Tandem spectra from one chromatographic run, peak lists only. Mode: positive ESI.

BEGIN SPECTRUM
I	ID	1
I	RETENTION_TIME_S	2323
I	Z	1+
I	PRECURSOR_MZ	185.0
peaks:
ion 100.4: 3
ion 101.0: 100
ion 101.9: 2
ion 102.9: 3
ion 102.9: 6
ion 104.0: 3
ion 104.9: 6
ion 105.0: 5
ion 107.0: 11
ion 107.0: 5
ion 110.1: 2
ion 124.9: 11
ion 128.7: 4
ion 129.0: 7
ion 132.9: 3
ion 142.9: 7
END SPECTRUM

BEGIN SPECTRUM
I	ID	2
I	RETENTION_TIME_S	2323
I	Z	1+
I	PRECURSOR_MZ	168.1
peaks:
ion 101.0: 47
ion 102.0: 100
ion 103.0: 65
ion 104.1: 8
ion 107.0: 15
ion 113.1: 10
ion 117.1: 9
ion 126.0: 8
ion 127.7: 15
ion 130.1: 8
ion 138.9: 8
ion 147.3: 13
ion 156.8: 8
ion 158.2: 8
ion 164.1: 11
ion 166.3: 20
END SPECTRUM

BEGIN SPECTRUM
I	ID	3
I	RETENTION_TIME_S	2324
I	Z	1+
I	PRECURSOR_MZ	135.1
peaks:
ion 102.0: 68
ion 106.8: 9
ion 109.4: 9
ion 111.1: 9
ion 120.0: 29
ion 120.1: 100
ion 121.1: 50
ion 122.5: 18
ion 124.6: 19
ion 132.5: 17
END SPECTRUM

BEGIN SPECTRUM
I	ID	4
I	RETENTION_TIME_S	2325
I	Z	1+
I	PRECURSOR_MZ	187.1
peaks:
ion 100.8: 3
ion 101.0: 100
ion 101.3: 4
ion 101.8: 3
ion 102.0: 13
ion 102.7: 5
ion 102.9: 4
ion 103.0: 29
ion 108.9: 3
ion 122.9: 15
ion 131.0: 8
ion 133.0: 9
ion 135.0: 6
ion 144.9: 12
ion 158.1: 3
ion 164.9: 4
END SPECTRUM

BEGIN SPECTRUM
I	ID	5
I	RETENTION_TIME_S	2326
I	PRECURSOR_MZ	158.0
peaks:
ion 101.0: 42
ion 101.1: 50
ion 102.9: 100
ion 104.9: 43
ion 107.1: 26
ion 113.0: 19
ion 113.0: 15
ion 114.3: 16
ion 132.0: 17
ion 133.2: 12
ion 142.9: 17
END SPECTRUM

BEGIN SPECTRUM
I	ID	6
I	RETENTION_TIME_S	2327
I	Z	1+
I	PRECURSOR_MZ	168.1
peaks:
ion 100.1: 11
ion 101.0: 17
ion 108.0: 10
ion 111.5: 9
ion 114.9: 70
ion 123.6: 13
ion 125.1: 13
ion 127.9: 41
ion 132.5: 14
ion 134.4: 9
ion 138.4: 11
ion 140.0: 62
ion 140.9: 15
ion 142.9: 18
ion 159.9: 75
ion 160.9: 100
ion 165.0: 10
END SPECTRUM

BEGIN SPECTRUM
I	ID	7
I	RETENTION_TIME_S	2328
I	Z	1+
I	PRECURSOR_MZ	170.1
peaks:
ion 100.3: 6
ion 103.0: 100
ion 104.9: 41
ion 106.5: 10
ion 114.9: 17
ion 117.7: 8
ion 125.5: 5
ion 130.4: 5
ion 131.9: 28
ion 132.0: 5
ion 158.1: 9
END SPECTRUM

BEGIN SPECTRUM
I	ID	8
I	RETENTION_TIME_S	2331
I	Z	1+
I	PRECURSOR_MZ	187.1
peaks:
ion 101.0: 100
ion 101.0: 12
ion 102.0: 20
ion 102.1: 20
ion 102.2: 3
ion 103.0: 56
ion 104.9: 11
ion 105.0: 3
ion 106.0: 3
ion 106.9: 10
ion 108.8: 2
ion 116.9: 6
ion 121.0: 6
ion 122.9: 16
ion 125.0: 15
ion 128.3: 2
ion 130.0: 11
ion 131.0: 12
ion 131.9: 4
ion 131.9: 2
ion 132.5: 2
ion 133.0: 2
ion 143.9: 7
ion 146.9: 3
ion 149.8: 3
ion 158.6: 6
ion 160.9: 11
ion 168.4: 2
END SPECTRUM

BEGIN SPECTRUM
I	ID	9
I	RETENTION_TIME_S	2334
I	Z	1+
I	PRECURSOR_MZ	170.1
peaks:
ion 105.0: 48
ion 109.0: 29
ion 109.2: 7
ion 110.0: 23
ion 116.9: 11
ion 120.9: 100
ion 121.0: 18
ion 121.1: 7
ion 139.3: 11
ion 142.4: 11
ion 143.9: 13
ion 149.9: 11
END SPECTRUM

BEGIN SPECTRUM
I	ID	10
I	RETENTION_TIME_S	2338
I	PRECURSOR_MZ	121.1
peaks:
ion 103.5: 3
ion 106.1: 100
ion 111.1: 6
ion 121.1: 28
END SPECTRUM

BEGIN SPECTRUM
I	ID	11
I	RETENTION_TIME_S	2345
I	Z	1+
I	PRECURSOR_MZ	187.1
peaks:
ion 101.0: 100
ion 101.1: 2
ion 101.2: 3
ion 101.3: 2
ion 102.0: 4
ion 103.0: 30
ion 103.9: 10
ion 104.9: 11
ion 131.0: 7
ion 142.9: 3
ion 144.9: 4
ion 161.9: 4
END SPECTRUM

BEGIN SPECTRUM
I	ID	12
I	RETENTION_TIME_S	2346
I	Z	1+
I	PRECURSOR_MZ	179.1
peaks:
ion 100.9: 11
ion 101.0: 3
ion 101.0: 100
ion 101.3: 4
ion 102.9: 8
ion 103.0: 62
ion 103.9: 3
ion 103.9: 3
ion 104.0: 6
ion 105.0: 7
ion 106.8: 4
ion 115.0: 3
ion 117.5: 2
ion 121.0: 9
ion 124.9: 4
ion 131.0: 3
ion 141.9: 3
ion 160.9: 7
END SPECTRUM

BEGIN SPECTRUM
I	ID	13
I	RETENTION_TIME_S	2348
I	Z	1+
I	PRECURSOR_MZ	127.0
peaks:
ion 101.0: 100
ion 103.0: 20
ion 113.8: 9
ion 123.1: 13
ion 124.4: 10
END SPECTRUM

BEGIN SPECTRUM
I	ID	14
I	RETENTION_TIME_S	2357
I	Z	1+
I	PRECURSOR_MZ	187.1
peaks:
ion 101.0: 100
ion 102.0: 19
ion 103.0: 19
ion 104.9: 13
ion 105.0: 7
ion 106.9: 9
ion 123.0: 4
ion 133.0: 9
ion 142.9: 6
ion 177.4: 6
ion 183.2: 2
END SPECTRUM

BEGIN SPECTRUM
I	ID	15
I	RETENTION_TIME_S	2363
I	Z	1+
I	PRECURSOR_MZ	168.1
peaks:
ion 100.4: 14
ion 101.0: 85
ion 105.0: 72
ion 114.9: 100
ion 117.9: 18
ion 122.0: 18
ion 133.0: 88
ion 136.7: 29
ion 139.5: 41
ion 142.4: 16
ion 142.8: 14
ion 144.9: 26
ion 146.8: 16
ion 157.4: 23
END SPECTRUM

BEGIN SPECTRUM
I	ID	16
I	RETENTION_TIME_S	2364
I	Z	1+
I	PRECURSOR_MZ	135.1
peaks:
ion 102.0: 22
ion 106.1: 39
ion 112.1: 9
ion 113.1: 17
ion 120.1: 36
ion 121.1: 100
ion 121.1: 14
ion 127.4: 9
ion 128.2: 9
END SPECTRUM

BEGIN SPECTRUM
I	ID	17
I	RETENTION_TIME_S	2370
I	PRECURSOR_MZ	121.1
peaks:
ion 103.0: 23
ion 106.1: 100
ion 106.3: 10
ion 107.1: 72
ion 121.1: 61
END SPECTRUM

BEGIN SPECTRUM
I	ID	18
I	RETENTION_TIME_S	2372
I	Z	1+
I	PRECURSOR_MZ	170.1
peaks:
ion 104.2: 24
ion 111.7: 9
ion 114.5: 9
ion 115.9: 12
ion 117.1: 100
ion 117.2: 10
ion 125.2: 11
ion 126.1: 12
ion 127.1: 10
ion 128.7: 11
ion 129.0: 19
ion 129.0: 14
ion 131.1: 56
ion 149.2: 10
ion 156.7: 10
ion 156.9: 21
ion 161.9: 18
ion 162.0: 11
END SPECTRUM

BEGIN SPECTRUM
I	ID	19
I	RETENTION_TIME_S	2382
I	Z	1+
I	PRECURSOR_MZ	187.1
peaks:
ion 101.0: 100
ion 101.0: 4
ion 101.6: 2
ion 102.0: 28
ion 102.0: 2
ion 102.1: 4
ion 103.0: 4
ion 103.6: 3
ion 104.0: 7
ion 104.9: 5
ion 105.0: 3
ion 106.9: 2
ion 114.0: 2
ion 117.0: 11
ion 129.0: 8
END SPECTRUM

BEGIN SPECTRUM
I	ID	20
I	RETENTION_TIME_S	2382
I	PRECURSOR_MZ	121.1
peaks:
ion 101.2: 11
ion 104.8: 5
ion 106.1: 45
ion 107.1: 100
END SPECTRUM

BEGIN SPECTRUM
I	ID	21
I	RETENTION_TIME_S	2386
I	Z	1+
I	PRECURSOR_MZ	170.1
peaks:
ion 100.3: 19
ion 101.0: 30
ion 102.0: 58
ion 111.0: 25
ion 111.0: 14
ion 112.3: 8
ion 116.0: 10
ion 118.9: 8
ion 120.9: 100
ion 124.4: 11
ion 126.1: 10
ion 130.0: 39
ion 130.6: 10
ion 137.1: 10
ion 144.9: 21
ion 153.7: 8
ion 158.6: 9
ion 161.9: 19
END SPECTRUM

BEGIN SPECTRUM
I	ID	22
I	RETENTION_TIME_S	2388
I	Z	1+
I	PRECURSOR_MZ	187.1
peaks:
ion 100.6: 2
ion 101.0: 100
ion 102.0: 21
ion 102.9: 16
ion 103.0: 3
ion 104.0: 8
ion 105.9: 7
ion 110.0: 3
ion 115.0: 10
ion 119.0: 3
ion 126.0: 5
ion 142.9: 3
ion 146.9: 3
END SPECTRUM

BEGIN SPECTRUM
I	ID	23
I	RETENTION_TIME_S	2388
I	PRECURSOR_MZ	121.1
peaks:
ion 103.3: 5
ion 103.9: 11
ion 105.1: 12
ion 106.1: 100
ion 106.1: 11
ion 107.1: 50
ion 107.1: 5
ion 121.1: 60
ion 121.2: 6
END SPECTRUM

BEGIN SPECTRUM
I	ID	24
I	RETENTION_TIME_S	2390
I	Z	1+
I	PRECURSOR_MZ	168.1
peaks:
ion 102.0: 31
ion 110.1: 100
ion 110.2: 9
ion 112.2: 8
ion 129.9: 8
ion 137.9: 17
ion 146.8: 9
ion 163.8: 9
ion 164.9: 9
ion 165.5: 11
END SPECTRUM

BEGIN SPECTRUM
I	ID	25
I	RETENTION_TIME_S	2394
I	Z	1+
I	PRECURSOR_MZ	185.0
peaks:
ion 101.0: 100
ion 101.1: 3
ion 101.3: 2
ion 101.4: 4
ion 102.0: 3
ion 102.0: 4
ion 102.5: 2
ion 103.0: 11
ion 104.9: 2
ion 104.9: 10
ion 124.9: 3
ion 130.9: 6
ion 132.9: 2
ion 138.9: 8
ion 142.9: 4
ion 148.9: 2
END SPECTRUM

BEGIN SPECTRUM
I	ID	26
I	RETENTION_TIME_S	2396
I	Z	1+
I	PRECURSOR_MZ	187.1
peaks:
ion 101.0: 100
ion 102.0: 11
ion 102.3: 5
ion 103.0: 7
ion 105.0: 4
ion 105.5: 3
ion 111.0: 10
ion 117.0: 12
ion 123.0: 6
ion 129.0: 4
ion 132.0: 6
ion 148.9: 2
ion 152.9: 4
ion 159.9: 3
END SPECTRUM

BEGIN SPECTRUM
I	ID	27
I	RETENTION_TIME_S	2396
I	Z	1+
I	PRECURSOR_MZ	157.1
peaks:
ion 102.0: 7
ion 103.0: 30
ion 104.4: 10
ion 105.0: 100
ion 105.2: 8
ion 108.9: 7
ion 110.0: 8
ion 113.6: 9
ion 118.9: 37
ion 128.6: 7
ion 130.4: 7
ion 136.4: 7
ion 139.5: 28
ion 145.0: 7
ion 146.2: 8
ion 154.2: 8
END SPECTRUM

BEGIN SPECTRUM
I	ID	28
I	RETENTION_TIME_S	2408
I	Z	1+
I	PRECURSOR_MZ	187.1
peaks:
ion 101.0: 100
ion 101.1: 2
ion 103.0: 16
ion 104.0: 6
ion 104.9: 5
ion 106.9: 10
ion 107.0: 9
ion 109.0: 6
ion 110.0: 4
ion 117.0: 3
ion 122.1: 3
END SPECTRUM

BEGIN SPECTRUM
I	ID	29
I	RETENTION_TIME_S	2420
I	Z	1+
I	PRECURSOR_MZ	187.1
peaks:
ion 100.7: 3
ion 100.9: 9
ion 101.0: 100
ion 101.5: 3
ion 101.5: 4
ion 102.0: 18
ion 102.0: 2
ion 102.1: 3
ion 102.1: 3
ion 103.0: 38
ion 105.0: 5
ion 112.0: 4
ion 122.9: 9
ion 133.0: 2
ion 136.9: 8
ion 146.9: 6
ion 172.9: 14
ion 185.1: 4
END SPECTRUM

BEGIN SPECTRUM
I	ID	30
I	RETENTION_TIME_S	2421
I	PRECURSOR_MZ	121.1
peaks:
ion 102.0: 10
ion 102.9: 24
ion 105.1: 25
ion 105.2: 7
ion 106.1: 45
ion 107.1: 100
ion 107.2: 8
ion 110.2: 7
ion 121.1: 59
END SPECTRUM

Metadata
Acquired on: 6530 QTOF/MS
Sample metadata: run type: blank
Study: sildenafil citrate in vitro metabolism data at human, rat, mouse, monkey, dog microsome
